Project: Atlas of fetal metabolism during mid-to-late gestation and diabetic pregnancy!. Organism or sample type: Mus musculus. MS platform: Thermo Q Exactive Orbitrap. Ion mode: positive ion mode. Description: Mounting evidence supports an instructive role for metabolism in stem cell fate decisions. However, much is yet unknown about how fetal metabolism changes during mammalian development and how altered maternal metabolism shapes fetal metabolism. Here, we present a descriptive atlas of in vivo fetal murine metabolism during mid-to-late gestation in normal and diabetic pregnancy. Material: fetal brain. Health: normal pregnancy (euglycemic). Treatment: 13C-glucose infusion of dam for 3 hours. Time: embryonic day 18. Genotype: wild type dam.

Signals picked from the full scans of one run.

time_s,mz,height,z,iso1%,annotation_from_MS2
441,167.0481,3.7e5,-,-,
441,126.0063,3.2e5,-,-,
441,507.1199,3.0e5,-,-,
441,590.1118,2.8e5,-,-,
441,628.0751,2.3e5,-,-,
441,257.0907,2.1e5,-,-,
441,126.0022,1.9e5,-,-,
444,148.0794,9.2e6,-,-,
444,132.0725,5.9e6,-,-,
444,132.0603,4.5e6,1,5,
444,132.0553,2.3e6,-,-,
444,127.0252,1.4e6,-,-,
444,126.0590,8.9e5,-,-,
444,126.0268,3.6e5,-,-,
444,126.0075,3.3e5,-,-,
444,145.0442,2.4e5,-,-,
444,127.0190,2.4e5,-,-,
447,132.1176,1.0e7,1,6,
447,114.0663,1.5e6,-,-,
447,132.0861,1.3e6,-,-,
447,151.0895,8.3e5,-,-,
447,126.0604,7.6e5,-,-,
447,147.1229,6.7e5,-,-,
447,125.9855,5.2e5,-,-,
447,278.1452,4.9e5,-,-,
447,133.0403,3.5e5,-,-,
447,217.1289,3.5e5,-,-,
447,126.0370,2.4e5,-,-,
450,110.0272,1.4e6,-,-,
450,132.0987,1.3e6,-,-,
450,332.5609,1.2e6,2,29,
450,147.0280,8.1e5,-,-,
450,147.0694,6.4e5,-,-,
450,522.1186,3.4e5,-,-,
450,230.0951,3.1e5,-,-,
450,789.1283,3.0e5,1,39,
450,235.0412,3.0e5,-,-,
450,84.0447,2.9e5,-,-,
450,272.0902,2.9e5,-,-,
453,147.0761,9.9e7,1,17,
453,130.0499,1.3e7,1,14,
453,150.0861,4.0e6,-,-,
453,156.0764,2.6e6,-,-,C6H9N3O2 [M+H]+
453,348.0693,2.5e6,1,14,
453,664.1148,2.2e6,1,27,
453,123.0555,2.2e5,-,-,
456,133.0605,2.3e6,1,11,
456,151.0895,9.6e5,-,-,
456,148.0733,9.2e5,-,-,
456,147.0702,8.0e5,-,-,
456,147.0952,5.9e5,1,20,
456,293.1447,5.3e5,-,-,
456,106.0772,4.8e5,-,-,
456,147.0521,3.1e5,-,-,
456,152.0929,2.8e5,-,-,
456,101.0712,2.5e5,-,-,
456,149.1311,2.0e5,-,-,
456,294.1482,2.0e5,-,-,
456,148.1272,2.0e5,-,-,
459,104.0708,1.1e7,-,-,
459,146.0922,9.4e5,-,-,
459,278.1241,4.8e5,1,14,
459,147.0562,4.2e5,-,-,
459,160.1078,2.9e5,-,-,
462,86.0605,1.3e6,-,-,
462,446.1859,1.2e6,1,18,C16H32NO13+
462,150.0664,4.8e5,-,-,
462,106.0496,2.6e5,-,-,
462,104.0816,2.3e5,-,-,
465,87.0445,2.3e6,-,-,
465,104.0986,5.6e5,-,-,
465,433.1049,2.2e5,-,-,
468,148.0602,1.6e7,-,-,glutamic acid; C5H9NO4 [M+H]+
468,308.0905,1.2e7,1,12,
468,104.0423,6.2e5,-,-,
468,88.0478,5.1e5,-,-,
468,104.0832,4.8e5,-,-,
468,87.0638,4.6e5,-,-,
468,104.0599,4.5e5,-,-,
468,330.0725,2.1e5,-,-,
468,207.1338,2.0e5,-,-,
471,104.0709,5.2e7,1,0,
471,105.0742,9.5e6,1,1,
471,149.0636,5.2e6,-,-,
471,86.0605,2.4e6,-,-,
471,315.1578,1.4e6,1,25,
471,190.0706,4.7e5,-,-,
471,89.0512,4.4e5,-,-,
471,88.0672,3.5e5,-,-,
474,105.0742,9.7e6,1,1,
474,184.0667,5.7e6,-,-,
474,184.0797,1.6e6,-,-,
474,184.0437,1.3e6,1,14,
474,491.1569,9.3e5,1,20,
474,104.0818,5.1e5,-,-,
474,104.0589,5.1e5,-,-,
474,288.0744,2.4e5,1,26,
477,216.0628,5.5e6,1,5,
477,184.0081,3.2e6,1,6,
477,184.0985,2.4e6,-,-,
477,399.1287,1.7e6,1,14,
477,106.0501,1.3e6,1,9,
477,184.0596,6.5e5,-,-,
477,184.0551,6.1e5,-,-,
477,148.0119,3.5e5,-,-,
480,184.0468,3.3e6,1,5,
480,184.0817,2.2e6,-,-,
480,151.0703,2.1e6,1,2,
480,185.0705,1.4e6,-,-,
480,76.0399,8.0e5,-,-,
480,184.0841,6.9e5,-,-,
480,184.0895,6.4e5,-,-,
480,152.0737,6.2e5,1,15,
480,184.1054,5.9e5,-,-,
480,184.1093,5.4e5,-,-,
480,124.9994,3.6e5,-,-,
480,148.0401,3.4e5,-,-,
480,148.1069,3.1e5,-,-,
480,98.9837,2.6e5,-,-,
480,339.1073,2.2e5,-,-,
480,148.0538,2.1e5,-,-,
483,184.0730,3.8e8,1,6,
483,148.0602,3.4e7,-,-,glutamic acid; C5H9NO4 [M+H]+
483,367.1387,2.7e7,1,10,
483,149.0636,1.1e7,-,-,
483,150.0670,9.1e6,-,-,
483,130.0498,2.1e6,-,-,
483,395.1604,9.7e5,1,19,
483,427.1055,7.0e5,1,14,
483,102.0553,2.9e5,-,-,
483,550.2041,2.4e5,-,-,
486,184.1013,3.1e6,1,5,
486,148.0416,2.8e5,-,-,
486,389.1204,2.2e5,-,-,
486,136.0509,2.1e5,-,-,
489,162.0759,8.7e5,1,8,
489,206.0550,7.2e5,-,-,
489,301.1264,4.1e5,-,-,
489,359.1679,4.0e5,1,19,
489,148.0137,2.4e5,-,-,
492,176.0552,2.0e7,1,8,
492,176.1028,7.2e6,1,12,
492,118.0612,4.2e6,1,4,C3H8N3O2+
492,262.0502,2.5e6,-,-,
492,158.0446,2.4e6,1,7,
492,399.1435,2.2e6,1,19,S-adenosyl-L-methionine; C15H22N6O5S [M+H]+
492,184.1412,1.7e6,-,-,
492,159.0762,1.1e6,1,14,C6H11N2O3+
492,184.1362,6.9e5,-,-,
492,381.1023,4.9e5,-,-,
496,134.0447,6.8e6,-,-,
496,137.0546,2.0e5,-,-,
496,116.0344,1.9e5,-,-,
499,135.0480,1.3e6,-,-,
499,130.0499,8.1e5,-,-,
499,136.0513,6.9e5,-,-,
499,198.0369,4.6e5,-,-,
502,489.1137,1.6e6,1,17,Citicoline; C14H26N4O11P2 [M+H]+
502,245.1126,3.4e5,1,18,
502,245.0606,2.2e5,-,-,
502,195.0028,2.1e5,-,-,
505,173.0209,1.6e6,1,10,
508,276.1184,3.9e5,1,25,
512,325.0425,2.8e5,-,-,
515,212.0431,3.4e6,1,4,
515,608.0876,1.1e6,1,27,
515,231.0972,8.6e5,1,11,
515,625.1142,4.7e5,1,25,
515,204.0864,2.3e5,1,16,
518,428.0358,4.7e6,1,13,
518,192.0322,2.1e6,1,14,
518,126.1026,1.2e6,1,8,
518,195.0424,3.3e5,-,-,
518,191.0660,2.6e5,-,-,
518,109.0763,2.1e5,-,-,
521,353.0613,2.4e5,-,-,
524,142.0263,9.5e6,1,4,
524,569.0548,3.4e5,1,15,
527,400.1444,3.0e5,-,-,
530,142.0263,1.7e7,1,2,
530,565.0827,5.2e5,1,11,
530,164.0081,2.7e5,-,-,
530,325.0917,2.6e5,1,8,
530,706.1021,2.2e5,-,-,
534,156.0766,4.5e6,1,7,histidine; C6H9N3O2 [M+H]+
534,283.0449,2.9e6,1,5,C4H17N2O8P2+
534,424.0637,1.3e6,1,7,
537,353.1134,9.2e5,1,10,
537,234.0767,5.5e5,1,8,
537,276.1549,3.0e5,1,12,
540,223.0743,2.3e6,1,9,
540,268.1021,5.5e5,1,9,C9H18NO8+
543,308.0904,5.8e6,1,12,
543,383.1151,1.3e6,1,12,
543,219.0262,5.6e5,1,7,
543,338.0755,3.0e5,1,8,
546,203.0523,9.2e6,1,7,
546,244.0788,2.6e6,1,8,
546,171.1126,1.5e6,1,9,C8H15N2O2+
546,120.0657,3.3e5,1,5,
546,324.0584,2.6e5,1,9,
549,212.0947,2.1e7,1,7,C7H18NO4S+
549,198.0971,2.5e6,1,6,
549,194.0844,4.3e5,-,-,
549,76.0399,2.0e5,-,-,
552,447.0667,9.3e5,1,13,C11H21N4O11P2+
558,261.0366,2.4e5,1,14,
562,205.1546,6.6e5,1,9,C9H21N2O3+
562,191.0661,2.2e5,1,11,
568,104.1073,7.4e6,1,0,
568,584.0878,5.5e5,1,38,
568,291.1293,3.1e5,1,29,
571,405.0086,2.7e5,1,11,
575,104.1073,1.2e7,1,0,
575,105.1106,6.5e5,1,2,
575,422.0352,5.9e5,1,13,
575,212.0906,2.1e5,-,-,
578,508.0023,3.2e6,1,13,
578,570.9979,9.0e5,1,28,
578,529.9692,4.3e5,1,28,
578,364.0644,2.4e5,1,12,
578,525.0287,2.3e5,1,14,
581,175.1440,1.5e6,1,8,C8H19N2O2+
581,242.6416,2.2e5,2,27,
585,709.9336,3.6e5,-,-,
585,621.1925,2.2e5,-,-,
588,278.0631,5.0e5,1,13,
588,243.0737,4.9e5,-,-,
588,261.0366,2.8e5,1,13,
595,305.0972,2.0e7,1,13,
595,148.0603,1.6e6,1,7,C5H9NO4 [M+H]+
595,408.1605,1.4e6,1,18,
595,366.1500,9.9e5,1,15,
595,350.1551,7.7e5,1,14,
595,609.1875,7.1e5,1,30,
595,626.2141,3.5e5,1,26,
595,710.0768,3.4e5,-,-,
595,621.3177,3.4e5,-,-,
595,621.4431,2.9e5,-,-,
595,621.5684,2.7e5,-,-,
595,287.0870,2.5e5,1,11,
595,336.1394,2.5e5,1,14,
595,710.2201,2.3e5,-,-,
598,631.1694,3.3e6,1,27,C22H32N4NaO16+
598,327.0792,2.1e6,1,13,C11H16N2NaO8+
598,343.0531,4.3e5,1,15,
598,475.2026,3.3e5,1,24,
598,709.7903,2.5e5,-,-,
598,647.1435,2.1e5,1,28,
601,203.1501,1.5e6,1,9,C8H19N4O2+
601,404.0247,2.9e5,1,10,
601,538.1669,2.4e5,1,25,
617,613.1581,3.9e6,1,27,
617,307.0827,1.0e6,2,27,
617,635.1410,3.9e5,1,28,
617,234.0767,3.8e5,1,8,
625,263.0869,3.1e5,1,13,
625,112.0872,2.3e5,1,6,
638,444.0307,5.0e5,1,12,
638,502.0014,4.2e5,1,12,
642,189.1596,4.5e6,1,10,C9H21N2O2+
645,215.0158,3.0e5,-,-,
655,191.1388,5.4e5,1,8,
662,133.0971,3.9e6,1,0,
662,116.0708,9.0e5,1,8,C5H9NO2 [M+H]+
662,134.1004,3.7e5,-,-,
662,115.0868,3.2e5,1,9,
676,189.1344,2.3e5,1,7,C7H17N4O2+
683,161.1283,2.4e6,1,8,N-Methyllysine; C7H16N2O2 [M+H]+
715,137.0709,4.2e5,1,7,C7H9N2O+
718,147.1126,1.0e7,-,-,
725,246.1808,2.5e6,1,11,C11H24N3O3+
725,147.1321,2.7e5,1,6,
725,147.1586,2.0e5,1,9,
728,147.1126,2.7e7,1,0,
728,358.1998,1.9e6,1,14,
728,148.1159,1.9e6,1,1,
728,130.0862,1.4e6,1,8,C6H12NO2+
728,169.0945,1.2e6,-,-,
728,293.2176,8.3e5,1,13,
728,191.0764,2.5e5,1,6,
731,147.0661,3.1e5,1,8,
731,147.0924,2.3e5,1,9,
735,147.1607,2.8e5,1,7,
741,468.1815,3.5e6,1,19,
741,789.2505,2.1e5,1,33,
744,322.0761,1.8e7,1,13,C11H16NO10+
744,344.0581,3.2e6,1,12,C11H15NNaO10+
744,665.1272,2.9e6,1,28,
744,660.1718,9.9e5,1,24,C22H34N3O20+
744,425.1392,8.2e5,1,18,
744,360.0319,6.9e5,1,14,
744,304.0656,6.0e5,1,14,
744,555.1457,4.6e5,1,23,
744,339.1026,3.8e5,1,13,
744,239.1386,3.7e5,1,13,C12H19N2O3+
744,492.1815,3.6e5,1,22,
744,986.1943,2.2e5,1,43,
744,367.1340,2.0e5,1,16,
744,353.1183,2.0e5,1,13,
744,681.1006,2.0e5,1,26,
754,175.1805,2.4e5,-,-,
758,175.1187,2.7e7,1,9,Arginine; C6H14N4O2 [M+H]+
758,386.2059,2.0e5,1,14,
761,176.1163,3.6e5,1,5,
764,197.1007,2.2e5,1,9,
764,175.0587,2.0e5,1,9,
771,164.0667,2.5e5,1,13,
785,189.1344,1.0e6,1,7,Homoarginine; C7H16N4O2 [M+H]+
831,257.9323,2.1e5,-,-,
944,158.1650,2.8e5,1,8,C8H20N3+
990,168.9457,9.6e5,-,-,
993,274.9096,3.0e5,1,3,
993,318.8993,2.8e5,1,4,
997,234.9173,5.1e5,1,3,
997,296.9174,3.1e5,1,4,
1000,128.9534,2.5e6,1,1,
1000,168.9457,1.3e6,1,1,
1000,106.9718,2.0e5,-,-,
1007,250.8911,2.3e5,-,-,
1011,144.9272,2.4e6,1,1,
1011,184.9197,5.8e5,-,-,
1014,266.8650,1.9e5,-,-,
1018,94.9299,1.3e6,-,-,
1018,78.9562,6.5e5,-,-,
1018,200.8935,5.0e5,-,-,
1018,282.8389,1.9e5,-,-,
1021,160.9011,3.1e6,1,1,
1021,176.8750,2.8e6,1,2,
1024,138.9193,5.6e5,-,-,
1024,216.8674,4.1e5,-,-,
1024,260.8570,2.2e5,-,-,
1024,298.8127,2.1e5,-,-,
1028,94.9300,2.1e6,-,-,
1028,250.0505,1.3e6,1,7,C7H17KNO4S+
1028,96.9280,3.5e5,-,-,
1028,276.8309,2.9e5,-,-,
1203,171.1489,2.0e5,-,-,
1373,276.1953,8.0e5,1,19,C17H26NO2+
1373,279.1585,2.3e5,1,17,
1376,212.0947,8.4e6,1,7,C7H18NO4S+
1376,228.1955,2.8e5,1,14,C13H26NO2+
1383,237.1957,2.1e5,1,14,
1386,202.1799,6.7e5,1,12,
1390,274.2733,3.0e5,1,16,
1390,246.2423,2.5e5,1,15,
